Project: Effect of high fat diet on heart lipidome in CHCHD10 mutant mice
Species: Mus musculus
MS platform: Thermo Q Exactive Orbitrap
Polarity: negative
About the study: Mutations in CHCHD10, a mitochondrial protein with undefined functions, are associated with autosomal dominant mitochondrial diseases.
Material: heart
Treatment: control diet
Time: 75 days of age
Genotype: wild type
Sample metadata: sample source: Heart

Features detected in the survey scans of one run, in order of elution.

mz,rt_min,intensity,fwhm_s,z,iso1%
540.054,1.83,6.8e4,6,-,-
272.054,1.83,6.6e4,5,-,-
662.102,1.83,6.6e4,6,-,-
535.038,1.83,5.8e4,4,-,-
362.051,1.85,6.3e5,7,1,11
224.023,1.85,5.4e5,5,-,-
323.029,1.85,5.3e5,6,-,-
272.045,1.85,5.2e5,5,-,-
296.008,1.85,4.7e5,5,-,-
314.019,1.85,4.7e5,4,-,-
519.054,1.85,4.0e5,5,-,-
716.085,1.85,3.5e5,4,-,-
302.055,1.85,3.2e5,5,-,-
239.034,1.85,3.2e5,5,-,-
445.053,1.85,2.9e5,7,-,-
259.022,1.85,2.8e5,9,-,-
308.099,1.85,2.8e5,7,-,-
289.033,1.85,2.3e5,6,-,-
253.050,1.85,2.0e5,5,-,-
633.204,1.85,2.0e5,5,-,-
243.028,1.85,2.0e5,10,-,-
732.057,1.85,1.7e5,5,-,-
356.059,1.85,1.6e5,4,-,-
270.029,1.85,1.5e5,4,-,-
300.049,1.85,1.5e5,7,-,-
252.018,1.85,1.2e5,4,-,-
582.191,1.85,9.7e4,5,-,-
1366.980,1.85,9.6e4,106,-,-
733.041,1.85,9.0e4,5,-,-
293.176,1.85,8.6e4,104,-,-
662.157,1.85,7.5e4,5,-,-
233.155,1.85,7.0e4,76,-,-
330.047,1.87,5.9e5,9,-,-
229.012,1.87,4.4e5,13,-,-
300.040,1.87,3.8e5,5,-,-
254.034,1.87,2.8e5,5,-,-
236.024,1.87,2.3e5,5,-,-
225.099,1.87,1.9e5,5,-,-
235.040,1.87,1.8e5,5,-,-
322.045,1.87,1.7e5,7,-,-
274.177,1.87,1.4e5,4,-,-
307.115,1.87,1.3e5,5,-,-
549.168,1.87,7.4e4,5,-,-
290.089,1.87,7.1e4,5,-,-
414.044,1.89,7.0e5,7,-,-
452.983,1.89,4.2e5,6,-,-
383.114,1.89,4.0e5,8,-,-
340.989,1.89,2.7e5,7,-,-
437.010,1.89,1.6e5,7,-,-
482.031,1.89,7.7e4,4,-,-
822.107,1.89,6.0e4,6,-,-
258.062,1.91,4.7e5,7,-,-
419.988,1.91,3.9e5,6,-,-
344.033,1.91,2.9e5,8,-,-
280.909,1.91,2.9e5,5,-,-
404.014,1.91,2.8e5,5,-,-
468.957,1.91,2.5e5,6,-,-
442.955,1.91,2.5e5,5,-,-
328.059,1.91,2.2e5,8,-,-
343.125,1.91,2.1e5,7,-,-
458.929,1.91,1.9e5,6,-,-
264.935,1.91,1.7e5,5,-,-
404.999,1.91,1.1e5,4,-,-
373.972,1.91,1.1e5,10,-,-
217.035,1.93,6.9e5,7,-,-
313.113,1.93,5.0e5,5,-,-
284.041,1.93,4.9e5,7,-,-
229.023,1.93,4.8e5,10,-,-
298.114,1.93,3.9e5,7,-,-
377.086,1.93,3.7e5,6,-,-
218.994,1.93,3.7e5,5,-,-
343.944,1.93,2.5e5,5,-,-
531.993,1.93,2.3e5,7,-,-
349.889,1.93,2.1e5,7,-,-
203.021,1.93,2.0e5,5,-,-
267.963,1.93,1.9e5,6,-,-
456.148,1.93,1.5e5,5,-,-
329.087,1.93,1.3e5,12,-,-
333.977,1.93,1.3e5,9,-,-
297.011,1.93,9.4e4,7,-,-
272.088,1.93,8.7e4,13,-,-
493.969,1.95,4.5e5,5,-,-
493.053,1.95,4.5e5,6,-,-
359.918,1.95,4.0e5,7,-,-
258.075,1.95,3.8e5,7,-,-
654.905,1.95,3.4e5,3,-,-
420.867,1.95,3.2e5,6,-,-
436.840,1.95,3.2e5,3,-,-
444.872,1.95,3.0e5,6,-,-
434.843,1.95,2.9e5,5,-,-
468.140,1.95,2.9e5,6,-,-
444.982,1.95,2.8e5,6,-,-
346.933,1.95,2.8e5,5,-,-
203.995,1.95,2.7e5,6,-,-
350.992,1.95,2.6e5,5,-,-
217.030,1.95,2.6e5,6,-,-
315.025,1.95,2.6e5,5,-,-
290.034,1.95,2.6e5,7,-,-
428.898,1.95,2.6e5,6,-,-
251.989,1.95,2.5e5,7,-,-
286.061,1.95,2.5e5,8,-,-
328.963,1.95,2.4e5,3,-,-
522.888,1.95,2.4e5,7,-,-
418.869,1.95,2.3e5,5,-,-
475.957,1.95,2.3e5,7,-,-
547.967,1.95,2.2e5,6,-,-
477.995,1.95,2.2e5,5,-,-
404.931,1.95,2.2e5,5,-,-
375.892,1.95,2.1e5,6,-,-
460.956,1.95,2.0e5,8,-,-
424.056,1.95,1.9e5,6,-,-
219.979,1.95,1.9e5,5,-,-
391.983,1.95,1.8e5,8,-,-
382.101,1.95,1.8e5,12,-,-
379.101,1.95,1.8e5,9,-,-
414.960,1.95,1.7e5,6,-,-
607.952,1.95,1.7e5,6,-,-
531.934,1.95,1.7e5,5,-,-
506.914,1.95,1.6e5,6,-,-
290.011,1.95,1.6e5,7,-,-
368.962,1.95,1.6e5,8,-,-
515.959,1.95,1.5e5,5,-,-
332.957,1.95,1.4e5,7,-,-
316.983,1.95,1.3e5,9,-,-
450.927,1.95,1.3e5,6,-,-
376.009,1.95,1.3e5,10,-,-
365.991,1.95,1.2e5,8,-,-
538.863,1.95,1.2e5,7,-,-
360.911,1.97,7.2e5,7,-,-
346.972,1.97,7.2e5,7,-,-
456.002,1.97,7.0e5,7,-,-
517.936,1.97,6.8e5,6,-,-
215.033,1.97,6.7e5,6,-,-
525.878,1.97,6.3e5,5,-,-
581.019,1.97,5.8e5,6,-,-
670.879,1.97,5.7e5,5,-,-
494.037,1.97,5.6e5,8,-,-
344.937,1.97,5.4e5,7,-,-
354.966,1.97,5.2e5,6,-,-
347.113,1.97,5.2e5,6,-,-
775.890,1.97,5.0e5,6,-,-
466.123,1.97,5.0e5,8,-,-
295.001,1.97,4.7e5,9,-,-
491.933,1.97,4.6e5,6,-,-
523.991,1.97,4.5e5,5,-,-
455.030,1.97,4.5e5,5,-,-
419.021,1.97,4.4e5,7,-,-
533.911,1.97,4.4e5,6,-,-
543.016,1.97,4.4e5,3,-,-
471.003,1.97,4.3e5,6,-,-
285.113,1.97,4.2e5,8,-,-
603.001,1.97,4.1e5,6,-,-
438.927,1.97,4.1e5,7,-,-
635.025,1.97,3.9e5,7,-,-
743.942,1.97,3.9e5,5,-,-
513.961,1.97,3.8e5,6,-,-
569.907,1.97,3.6e5,5,-,-
585.881,1.97,3.6e5,6,-,-
529.935,1.97,3.6e5,5,-,-
361.021,1.97,3.5e5,6,-,-
491.980,1.97,3.5e5,5,-,-
672.876,1.97,3.5e5,6,-,-
299.088,1.97,3.5e5,9,-,-
565.045,1.97,3.4e5,7,-,-
406.937,1.97,3.4e5,6,-,-
509.943,1.97,3.3e5,6,-,-
413.143,1.97,3.3e5,6,-,-
761.913,1.97,3.3e5,3,-,-
503.977,1.97,3.2e5,6,-,-
493.930,1.97,3.1e5,5,-,-
488.003,1.97,3.1e5,5,-,-
672.981,1.97,3.1e5,5,-,-
366.965,1.97,2.9e5,7,-,-
922.886,1.97,2.8e5,5,-,-
228.064,1.97,2.7e5,12,-,-
283.114,1.97,2.7e5,8,-,-
376.994,1.97,2.7e5,7,-,-
686.852,1.97,2.6e5,5,-,-
362.908,1.97,2.6e5,6,-,-
853.029,1.97,2.6e5,5,-,-
777.888,1.97,2.6e5,3,-,-
338.991,1.97,2.3e5,6,-,-
688.850,1.97,2.3e5,5,-,-
706.033,1.97,2.2e5,6,-,-
740.012,1.97,2.2e5,6,-,-
462.058,1.97,2.1e5,6,-,-
343.004,1.97,2.1e5,6,-,-
504.086,1.97,2.0e5,6,-,-
760.040,1.97,2.0e5,5,-,-
381.965,1.97,2.0e5,8,-,-
553.932,1.97,2.0e5,5,-,-
330.070,1.97,1.9e5,6,-,-
290.972,1.97,1.9e5,5,-,-
657.006,1.97,1.9e5,7,-,-
415.025,1.97,1.9e5,5,-,-
476.006,1.97,1.7e5,5,-,-
222.098,1.97,1.7e5,8,-,-
656.942,1.97,1.7e5,5,-,-
422.953,1.97,1.6e5,8,-,-
469.047,1.97,1.1e5,8,-,-
296.021,1.97,1.1e5,13,-,-
500.026,1.97,1.0e5,8,-,-
403.047,1.97,9.8e4,7,-,-
634.958,1.97,9.1e4,8,-,-
436.098,1.99,6.8e5,7,-,-
593.015,1.99,6.4e5,7,-,-
699.979,1.99,6.1e5,5,-,-
624.068,1.99,6.1e5,5,-,-
452.138,1.99,5.9e5,6,-,-
721.961,1.99,5.7e5,5,-,-
410.127,1.99,5.7e5,7,-,-
737.934,1.99,5.5e5,5,-,-
577.040,1.99,5.4e5,6,-,-
668.077,1.99,5.4e5,6,-,-
268.071,1.99,5.3e5,9,-,-
718.030,1.99,5.2e5,6,-,-
793.092,1.99,5.1e5,5,-,-
341.006,1.99,5.0e5,7,-,-
471.987,1.99,4.9e5,6,-,-
336.091,1.99,4.7e5,6,-,-
431.091,1.99,4.7e5,8,-,-
282.084,1.99,4.3e5,9,-,-
314.088,1.99,4.1e5,8,-,-
684.005,1.99,4.1e5,5,-,-
824.993,1.99,4.0e5,6,-,-
787.037,1.99,3.9e5,5,-,-
498.032,1.99,3.7e5,7,-,-
325.032,1.99,3.6e5,7,-,-
279.027,1.99,3.5e5,8,-,-
846.975,1.99,3.5e5,5,-,-
514.005,1.99,3.4e5,6,-,-
809.019,1.99,3.3e5,5,-,-
396.019,1.99,3.3e5,6,-,-
293.049,1.99,3.3e5,7,-,-
646.049,1.99,3.1e5,7,-,-
739.931,1.99,3.1e5,6,-,-
454.901,1.99,3.1e5,7,-,-
451.099,1.99,2.9e5,7,-,-
884.931,1.99,2.9e5,5,-,-
527.088,1.99,2.9e5,5,-,-
599.070,1.99,2.8e5,5,-,-
690.059,1.99,2.8e5,5,-,-
831.048,1.99,2.7e5,5,-,-
420.125,1.99,2.7e5,7,-,-
634.041,1.99,2.7e5,7,-,-
652.103,1.99,2.7e5,6,-,-
815.075,1.99,2.6e5,5,-,-
531.952,1.99,2.6e5,7,-,-
539.965,1.99,2.6e5,6,-,-
547.925,1.99,2.4e5,7,-,-
370.940,1.99,2.4e5,7,-,-
520.060,1.99,2.3e5,8,-,-
422.911,1.99,2.3e5,7,-,-
354.027,1.99,2.3e5,6,-,-
601.898,1.99,2.1e5,5,-,-
864.948,1.99,2.0e5,6,-,-
628.991,1.99,2.0e5,5,-,-
376.020,1.99,1.8e5,6,-,-
315.071,1.99,1.7e5,8,-,-
583.096,1.99,1.7e5,6,-,-
595.013,1.99,1.7e5,5,-,-
656.024,1.99,1.0e5,6,-,-
482.104,1.99,1.0e5,7,-,-
259.940,2.01,6.9e5,9,-,-
680.074,2.01,5.6e5,6,-,-
509.970,2.01,3.5e5,6,-,-
295.985,2.01,3.5e5,6,-,-
243.966,2.01,3.3e5,9,-,-
636.176,2.01,3.0e5,7,-,-
412.159,2.01,2.8e5,6,-,-
452.083,2.01,2.7e5,6,-,-
362.121,2.01,2.5e5,5,-,-
398.143,2.01,2.3e5,6,-,-
642.118,2.01,2.2e5,6,-,-
242.078,2.01,2.2e5,12,-,-
403.006,2.01,2.1e5,8,-,-
280.011,2.01,2.1e5,6,-,-
755.986,2.01,2.0e5,6,-,-
672.940,2.01,1.6e5,5,-,-
225.062,2.01,1.5e5,7,-,-
555.059,2.01,1.5e5,6,-,-
511.161,2.01,1.5e5,6,-,-
221.984,2.01,1.4e5,7,-,-
307.073,2.01,1.3e5,3,-,-
514.284,2.03,6.6e5,9,1,33
372.105,2.03,3.0e5,5,-,-
389.131,2.03,2.7e5,7,-,-
365.050,2.03,2.5e5,9,-,-
535.155,2.03,2.5e5,7,-,-
395.132,2.03,1.8e5,5,-,-
385.148,2.03,1.5e5,5,-,-
288.084,2.03,1.2e5,5,-,-
236.478,2.03,1.1e5,7,-,-
266.090,2.05,6.6e5,8,-,-
316.034,2.05,6.6e5,6,-,-
287.002,2.05,6.3e5,8,-,-
289.068,2.05,5.8e5,8,-,-
228.993,2.05,5.2e5,7,-,-
298.024,2.05,5.2e5,7,-,-
265.019,2.05,3.7e5,7,-,-
248.040,2.05,3.1e5,5,-,-
208.986,2.05,2.8e5,9,-,-
209.067,2.05,1.7e5,8,-,-
298.002,2.05,1.6e5,6,-,-
273.146,2.05,1.6e5,13,-,-
277.974,2.05,1.2e5,5,-,-
319.078,2.05,9.0e4,3,-,-
390.116,2.05,8.3e4,6,-,-
276.041,2.07,2.0e5,7,-,-
269.088,2.07,1.4e5,13,-,-
210.983,2.07,1.1e5,7,-,-
512.269,2.07,1.1e5,8,-,-
249.062,2.07,1.0e5,5,-,-
250.923,2.07,6.4e4,6,-,-
281.051,2.08,6.2e5,6,-,-
263.041,2.08,4.4e5,13,-,-
332.097,2.08,3.7e5,6,-,-
392.120,2.08,2.1e5,8,-,-
361.089,2.08,1.2e5,5,-,-
462.173,2.08,1.2e5,7,-,-
248.925,2.08,5.9e4,6,-,-
251.995,2.10,6.9e5,8,-,-
231.032,2.10,5.6e5,7,1,8
236.021,2.10,3.4e5,7,-,-
343.118,2.10,3.2e5,8,-,-
364.107,2.10,3.1e5,6,-,-
277.074,2.10,2.8e5,7,-,-
395.061,2.10,2.5e5,6,-,-
258.050,2.10,2.0e5,7,-,-
247.063,2.10,1.9e5,5,-,-
309.046,2.10,1.8e5,7,-,-
408.097,2.10,1.4e5,7,-,-
560.080,2.10,1.1e5,16,-,-
316.121,2.10,1.1e5,6,-,-
273.050,2.10,9.5e4,7,-,-
254.080,2.10,7.9e4,9,-,-
276.077,2.10,7.8e4,7,-,-
370.137,2.10,7.6e4,6,-,-
341.080,2.10,7.3e4,5,-,-
250.130,2.10,5.9e4,6,-,-
257.076,2.10,5.9e4,8,-,-
245.048,2.10,5.8e4,4,-,-
217.012,2.12,4.6e5,6,-,-
219.015,2.12,2.3e5,31,-,-
359.125,2.12,2.2e5,9,1,21
230.035,2.12,1.5e5,7,-,-
201.038,2.12,9.4e4,6,-,-
363.111,2.12,7.6e4,6,-,-
533.106,2.12,7.1e4,18,-,-
357.106,2.14,1.7e5,12,-,-
498.290,2.14,7.8e4,8,1,28
560.277,2.14,6.4e4,6,-,-
277.123,2.16,7.2e5,8,1,13
402.138,2.16,1.6e5,8,1,19
315.097,2.16,1.4e5,8,-,-
391.116,2.16,1.3e5,8,-,-
331.084,2.16,9.6e4,7,-,-
367.155,2.16,9.0e4,8,-,-
323.098,2.18,2.7e5,9,1,14
355.110,2.18,2.0e5,8,-,-
233.067,2.18,1.1e5,9,-,-
444.148,2.18,6.7e4,8,-,-
433.127,2.18,6.0e4,6,-,-
319.133,2.18,5.7e4,7,-,-
269.044,2.20,4.2e5,9,1,11
279.072,2.20,7.6e4,12,-,-
409.165,2.20,7.0e4,7,-,-
298.943,2.24,8.5e4,7,-,-
272.078,2.24,5.6e4,6,-,-
659.396,2.30,5.9e4,8,1,57
214.145,2.32,5.5e4,7,-,-
241.073,2.34,5.6e4,10,-,-
329.115,2.36,1.3e5,10,-,-
341.115,2.42,7.5e4,12,1,22
228.161,2.44,1.2e5,10,1,14
497.168,2.56,6.6e4,22,1,29
313.120,2.58,1.7e5,26,1,21
447.135,2.62,1.0e5,10,1,25
329.234,2.68,1.4e5,10,1,21
469.366,3.07,1.6e5,10,1,32
532.362,3.07,9.4e4,11,1,31
270.208,3.09,8.1e4,10,1,17
581.242,3.17,1.0e5,11,1,36
499.261,3.27,3.1e5,10,1,28
410.222,3.29,7.2e5,7,1,24
785.476,3.29,3.0e5,7,1,47
464.277,3.29,1.2e5,10,1,24
472.223,3.29,9.1e4,8,1,31
488.239,3.31,9.2e4,11,1,26
329.048,3.43,4.8e5,8,1,12
375.053,3.45,1.8e5,7,1,14
392.044,3.45,1.3e5,7,1,14
365.024,3.45,1.2e5,8,1,12
581.242,3.51,2.4e5,11,1,37
431.185,3.76,2.8e5,10,1,22
448.175,3.76,1.4e5,10,1,22
421.156,3.76,1.2e5,10,1,25
661.278,3.84,6.3e4,11,1,30
297.154,3.92,6.8e5,17,1,18
350.126,3.94,1.1e5,10,1,11
